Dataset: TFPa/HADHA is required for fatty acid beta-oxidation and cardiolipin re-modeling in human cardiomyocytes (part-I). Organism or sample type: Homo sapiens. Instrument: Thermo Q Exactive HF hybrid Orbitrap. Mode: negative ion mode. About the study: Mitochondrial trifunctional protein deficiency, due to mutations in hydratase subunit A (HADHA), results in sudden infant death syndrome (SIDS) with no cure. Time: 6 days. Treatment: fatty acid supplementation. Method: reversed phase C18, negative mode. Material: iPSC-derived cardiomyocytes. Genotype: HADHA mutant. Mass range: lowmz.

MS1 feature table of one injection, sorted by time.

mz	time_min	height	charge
132.8990	4.69	1.5e5	-
255.0726	4.69	1.4e5	-
155.0704	4.69	1.4e5	-
850.5601	4.70	3.4e5	-
672.4165	4.70	2.2e5	1
215.8988	4.70	1.5e5	-
433.3356	4.71	9.7e5	-
220.0197	4.71	5.7e5	-
740.5011	4.71	5.2e5	1
911.5667	4.71	5.2e5	1
269.0883	4.71	3.8e5	-
159.9779	4.71	3.3e5	-
160.9729	4.71	3.3e5	-
577.4151	4.71	2.5e5	1
379.2690	4.71	1.8e5	-
612.3946	4.71	1.7e5	-
403.3065	4.71	1.7e5	-
533.4063	4.71	1.5e5	-
126.3438	4.71	1.3e5	-
188.9710	4.71	1.3e5	-
200.3921	4.71	1.2e5	-
352.2128	4.71	1.2e5	-
269.2124	4.71	1.2e5	-
123.0109	4.71	1.1e5	-
298.1299	4.72	3.2e5	-
286.1116	4.72	2.4e5	-
202.9868	4.72	2.4e5	-
226.0902	4.72	2.1e5	-
852.5807	4.72	2.1e5	-
211.2290	4.72	2.0e5	-
869.5567	4.73	4.7e5	1
508.3496	4.73	2.0e5	-
222.1491	4.73	1.8e5	-
847.5716	4.74	1.1e6	1
738.5091	4.74	9.6e5	1
507.3759	4.74	9.4e5	-
203.1364	4.74	9.2e5	-
820.5483	4.74	9.2e5	1
712.4933	4.74	8.7e5	1
773.5817	4.74	7.7e5	1
221.8915	4.74	7.1e5	-
117.9275	4.74	6.5e5	-
735.5192	4.74	5.3e5	1
203.3873	4.74	4.8e5	-
899.5633	4.74	4.5e5	1
203.1424	4.74	4.5e5	-
799.5510	4.74	4.3e5	-
297.1529	4.74	3.5e5	-
222.1426	4.74	3.4e5	-
221.8984	4.74	3.4e5	-
748.5225	4.74	3.4e5	-
265.1479	4.74	3.4e5	-
824.5459	4.74	3.4e5	-
114.9329	4.74	3.3e5	-
373.3142	4.74	3.3e5	-
220.9707	4.74	3.1e5	-
563.2282	4.74	2.8e5	-
434.3386	4.74	2.7e5	-
858.5272	4.74	2.5e5	-
722.5065	4.74	2.5e5	-
875.5671	4.74	2.5e5	-
166.0321	4.74	2.4e5	-
481.3309	4.74	2.3e5	1
128.0341	4.74	2.0e5	-
166.9829	4.74	1.9e5	-
825.5640	4.74	1.6e5	-
146.9860	4.74	1.1e5	-
209.1370	4.74	1.1e5	-
184.0427	4.74	8.3e5	-
230.0488	4.74	4.1e5	-
288.0307	4.74	3.9e5	-
304.2469	4.74	3.8e5	-
876.5735	4.74	3.4e5	-
101.6214	4.74	2.9e5	-
763.5531	4.74	2.3e5	-
199.0064	4.74	1.3e5	-
553.4955	4.74	1.3e5	-
561.2291	4.74	1.3e5	-
159.9383	4.74	1.2e5	-
808.5132	4.74	1.2e5	-
101.5098	4.75	4.8e5	-
112.9844	4.75	2.5e5	-
293.1759	4.76	8.4e5	1
508.3766	4.76	2.8e5	-
245.9836	4.76	1.5e5	-
101.9325	4.77	9.2e5	-
464.3304	4.77	8.3e5	-
127.0001	4.77	8.1e5	-
156.9800	4.77	6.0e5	-
766.5171	4.77	3.8e5	1
122.9683	4.77	3.8e5	-
359.1538	4.77	2.9e5	-
146.9649	4.77	2.7e5	-
465.3267	4.77	2.6e5	-
102.9308	4.77	2.6e5	-
383.1748	4.77	2.2e5	-
222.0167	4.77	2.0e5	-
764.5187	4.77	1.8e5	-
121.0283	4.77	1.6e5	-
619.4623	4.77	1.6e5	-
256.0830	4.77	1.4e5	-
136.8905	4.78	6.1e5	-
316.1040	4.78	4.1e5	-
135.8936	4.78	2.3e5	-
420.3230	4.78	1.5e5	-
255.0725	4.78	1.4e5	-
109.0395	4.78	3.2e5	-
858.5501	4.78	2.5e5	1
114.9350	4.78	2.4e5	-
122.0348	4.78	1.9e5	-
121.0395	4.78	1.8e5	-
148.0506	4.78	1.7e5	-
272.0961	4.78	1.5e5	-
105.0446	4.78	1.4e5	-
108.0191	4.78	1.2e5	-
778.5528	4.79	2.8e5	-
824.5825	4.79	1.8e5	-
145.0508	4.79	1.5e5	-
118.0035	4.80	1.7e5	-
208.3504	4.80	1.4e5	-
302.0885	4.81	2.4e5	-
171.1018	4.81	1.5e5	-
908.5649	4.81	1.1e5	-
816.5333	4.81	1.5e5	-
212.0208	4.83	5.8e5	-
763.5986	4.84	6.5e5	1
221.8915	4.84	5.3e5	-
221.8984	4.84	2.9e5	-
109.0395	4.84	2.8e5	-
222.1425	4.84	2.7e5	-
568.4952	4.84	2.3e5	-
210.1442	4.84	2.2e5	-
212.9255	4.84	1.8e5	-
922.5807	4.84	1.8e5	1
749.5831	4.84	1.7e5	-
222.1493	4.84	1.4e5	-
210.1504	4.84	1.3e5	-
215.8999	4.85	1.6e5	-
142.0192	4.86	2.4e5	-
837.5502	4.87	8.7e5	-
212.1334	4.87	7.2e5	-
481.3308	4.87	1.5e5	-
788.5237	4.88	6.6e5	1
758.5800	4.88	2.5e5	1
136.8906	4.88	2.3e5	-
156.0557	4.88	1.5e5	-
212.0501	4.88	1.2e5	-
734.5360	4.88	1.2e5	-
212.0933	4.89	2.8e5	-
212.0176	4.90	8.5e5	1
123.0552	4.90	1.4e5	-
212.1005	4.91	1.5e5	-
211.2261	4.92	2.2e5	-
212.9255	4.92	2.0e5	-
211.2296	4.92	1.7e5	-
762.5308	4.93	4.8e5	1
775.5975	4.93	4.5e5	1
688.4936	4.93	3.8e5	1
204.1442	4.93	2.7e5	-
742.5379	4.93	2.1e5	-
792.5315	4.93	1.9e5	-
793.5355	4.93	1.8e5	-
794.5337	4.93	1.7e5	-
204.1502	4.93	1.5e5	-
212.1292	4.94	8.0e5	-
594.5110	4.94	5.0e5	1
580.4947	4.94	2.8e5	-
215.8979	4.94	1.8e5	-
570.4664	4.94	1.7e5	-
761.5827	4.94	1.3e5	-
204.3953	4.94	1.3e5	-
115.0753	4.94	1.2e5	-
360.1484	4.94	1.1e5	-
898.5806	4.95	2.1e5	1
826.5622	4.96	5.0e5	1
892.6094	4.96	2.5e5	1
796.5513	4.96	2.4e5	1
772.5311	4.96	1.7e5	-
673.4824	4.96	1.6e5	-
884.5651	4.96	1.4e5	1
212.1333	4.98	7.4e5	-
873.5880	4.98	2.4e5	1
413.3640	4.98	1.3e5	-
420.3231	4.98	1.2e5	-
133.0396	4.98	1.2e5	-
115.0289	4.98	1.1e5	-
901.5821	4.98	2.2e5	1
212.0967	4.98	1.5e5	-
239.0953	4.98	1.2e5	-
198.0587	5.02	1.9e5	-
211.2286	5.02	1.7e5	-
187.3836	5.02	5.7e5	-
223.0279	5.02	4.5e5	-
314.0780	5.02	4.0e5	-
315.0752	5.02	3.8e5	-
187.3890	5.02	2.9e5	-
951.2354	5.02	2.8e5	1
187.6346	5.02	2.4e5	-
191.1312	5.02	2.3e5	-
778.5608	5.02	2.0e5	-
297.0471	5.02	2.0e5	-
212.9250	5.02	1.8e5	-
149.0086	5.02	1.6e5	-
240.0587	5.02	1.6e5	-
734.5149	5.02	1.6e5	-
241.0563	5.02	1.5e5	-
255.0727	5.02	1.4e5	-
191.1363	5.02	1.4e5	-
672.4162	5.02	1.4e5	-
144.0192	5.02	1.3e5	-
212.0196	5.03	8.1e5	-
507.4890	5.03	2.7e5	1
311.1688	5.03	2.0e5	-
846.5287	5.03	1.4e5	1
212.1012	5.04	1.4e5	-
109.0395	5.05	3.3e5	-
144.0556	5.06	2.7e5	-
543.4665	5.06	4.4e5	1
130.0399	5.06	3.8e5	-
791.5525	5.07	8.8e5	1
570.4856	5.07	7.7e5	1
667.4729	5.07	2.9e5	1
197.1421	5.07	1.3e5	-
136.0504	5.07	1.3e5	-
810.5673	5.08	8.6e5	1
212.0159	5.08	7.6e5	-
810.5281	5.08	4.2e5	-
696.4984	5.08	2.6e5	-
279.2329	5.08	1.6e5	-
212.1309	5.10	8.3e5	1
826.5572	5.10	7.3e5	1
804.5761	5.10	4.6e5	1
114.9351	5.10	4.0e5	-
197.1364	5.10	2.4e5	-
864.5729	5.10	2.2e5	-
116.9333	5.10	1.5e5	-
473.2826	5.10	1.4e5	-
197.3873	5.10	1.2e5	-
367.2441	5.11	8.5e5	1
394.2630	5.11	8.1e5	1
802.5620	5.11	8.1e5	1
101.9325	5.11	5.9e5	-
135.8936	5.11	4.9e5	-
489.3954	5.11	3.5e5	1
164.0456	5.11	2.4e5	-
836.5455	5.11	2.2e5	-
811.5322	5.11	2.0e5	-
403.3069	5.11	1.4e5	-
508.3497	5.11	1.4e5	-
102.9307	5.11	1.4e5	-
910.5806	5.11	1.3e5	-
155.0703	5.11	1.2e5	-
619.4622	5.11	1.2e5	-
297.2435	5.11	1.2e5	-
131.0352	5.11	1.2e5	-
115.9195	5.11	9.3e5	-
159.9746	5.11	6.8e5	1
139.0059	5.11	5.0e5	-
116.9273	5.11	3.8e5	-
156.9800	5.11	2.6e5	-
132.8990	5.11	2.4e5	-
122.9683	5.11	2.2e5	-
212.9257	5.11	1.8e5	-
818.5480	5.11	1.7e5	1
734.5145	5.11	1.6e5	-
137.8907	5.11	1.5e5	-
339.1999	5.11	1.2e5	-
146.0348	5.11	1.2e5	-
116.9197	5.11	1.2e5	-
899.6036	5.12	3.8e5	1
873.5875	5.12	3.0e5	1
121.0395	5.12	1.9e5	-
840.4493	5.12	1.7e5	-
117.0446	5.12	1.2e5	-
208.3515	5.13	1.6e5	-
822.5276	5.13	1.6e5	-
212.0523	5.14	1.4e5	-
156.0557	5.14	1.4e5	-
109.0395	5.14	3.0e5	-
107.0239	5.14	1.7e5	-
112.9844	5.14	1.4e5	-
854.5920	5.15	8.6e5	1
836.5828	5.15	8.4e5	1
302.0886	5.15	3.1e5	-
212.0557	5.15	2.6e5	-
393.2952	5.15	2.1e5	-
331.2673	5.15	1.5e5	-
294.1794	5.15	1.2e5	-
568.4944	5.15	1.1e5	-
889.5825	5.16	9.3e5	1
344.1354	5.16	8.0e5	1
582.5109	5.16	1.8e5	-
876.6142	5.16	1.8e5	1
796.5511	5.16	1.7e5	-
148.0506	5.16	1.5e5	-
253.2170	5.16	1.1e5	-
258.2518	5.16	1.1e5	-
393.2845	5.17	1.9e5	-
122.0348	5.17	1.9e5	-
145.0508	5.17	1.9e5	-
171.0665	5.17	1.3e5	-
812.5828	5.18	1.0e6	1
212.1342	5.18	5.2e5	-
800.5823	5.19	9.0e5	1
672.4981	5.19	3.2e5	-
786.5666	5.19	2.8e5	1
481.3307	5.19	1.6e5	-
272.0962	5.19	1.4e5	-
212.1276	5.20	4.8e5	-
494.3602	5.20	1.3e5	-
105.0445	5.21	1.3e5	-
804.5170	5.22	4.1e5	1
790.5022	5.22	2.0e5	-
381.3738	5.22	1.9e5	-
180.6283	5.23	8.0e5	-
180.6334	5.23	4.1e5	-
139.0059	5.23	3.5e5	-
180.8792	5.23	3.3e5	-
785.5088	5.23	2.6e5	1
838.5986	5.23	2.6e5	1
723.5931	5.23	2.2e5	-
180.8843	5.23	1.8e5	-
304.2442	5.23	1.8e5	-
907.5650	5.23	1.6e5	-
352.2130	5.23	1.2e5	-
1054.7894	5.24	1.6e5	1
716.5791	5.25	1.4e5	-
871.6176	5.25	1.1e5	-
773.5550	5.25	4.9e5	-
212.0967	5.26	1.9e5	-
567.5110	5.27	3.5e5	1
715.5765	5.27	2.5e5	-
748.1444	5.27	1.7e5	-
212.1292	5.28	7.8e5	1
581.5269	5.28	6.4e5	-
802.5987	5.28	2.9e5	1
269.2486	5.28	1.7e5	-
341.1275	5.28	1.6e5	-
584.5018	5.28	1.4e5	-
772.5516	5.29	9.9e5	-
828.5771	5.29	8.2e5	1
848.4546	5.29	7.4e5	1
811.5270	5.29	2.6e5	-
311.1687	5.29	1.8e5	-
748.8929	5.29	1.7e5	-
187.1323	5.29	8.0e5	-
187.1376	5.29	4.3e5	2
187.3831	5.29	3.6e5	-
830.5340	5.29	2.6e5	1
672.4986	5.29	2.2e5	-
187.3883	5.29	2.0e5	-
933.5815	5.29	1.4e5	1
212.1334	5.30	6.9e5	-
763.5495	5.30	1.6e5	-
141.0001	5.32	5.6e5	-
212.0160	5.32	7.3e5	-
211.2275	5.32	1.9e5	-
134.8935	5.33	5.9e5	-
325.1842	5.33	3.3e5	-
533.4218	5.33	2.5e5	-
136.8905	5.33	2.2e5	-
718.5384	5.33	2.1e5	1
198.1442	5.33	1.9e5	-
509.3768	5.33	1.8e5	-
826.5984	5.33	1.8e5	-
874.5803	5.33	1.8e5	-
210.1444	5.33	1.6e5	-
866.5929	5.33	1.4e5	-
118.3500	5.33	1.2e5	-
860.5642	5.33	1.1e5	-
870.6157	5.34	2.1e5	-
894.6237	5.34	1.9e5	1
567.5111	5.35	4.8e5	1
854.5933	5.35	3.0e5	-
212.9239	5.35	1.6e5	-
211.2303	5.35	1.4e5	-
815.6303	5.35	1.3e5	-
212.0557	5.35	2.1e5	-
557.4820	5.35	1.5e5	-
714.5095	5.38	3.9e5	1
687.5455	5.38	1.5e5	1
760.5297	5.39	3.0e5	1
728.5245	5.39	1.6e5	-
710.5134	5.39	5.6e5	-
711.5162	5.39	4.2e5	-
230.0487	5.39	3.1e5	-
331.2674	5.39	1.9e5	-
212.0512	5.39	1.4e5	-
204.6480	5.40	9.8e5	2
744.5569	5.40	5.1e5	1
204.6542	5.40	5.0e5	-
204.8989	5.40	4.9e5	-
819.0175	5.40	3.0e5	-
819.5055	5.40	2.9e5	-
204.9050	5.40	2.8e5	-
181.1326	5.40	1.9e5	-
795.5521	5.40	1.7e5	1
201.1445	5.40	1.6e5	-
672.4985	5.40	1.5e5	-
185.1313	5.40	1.4e5	-
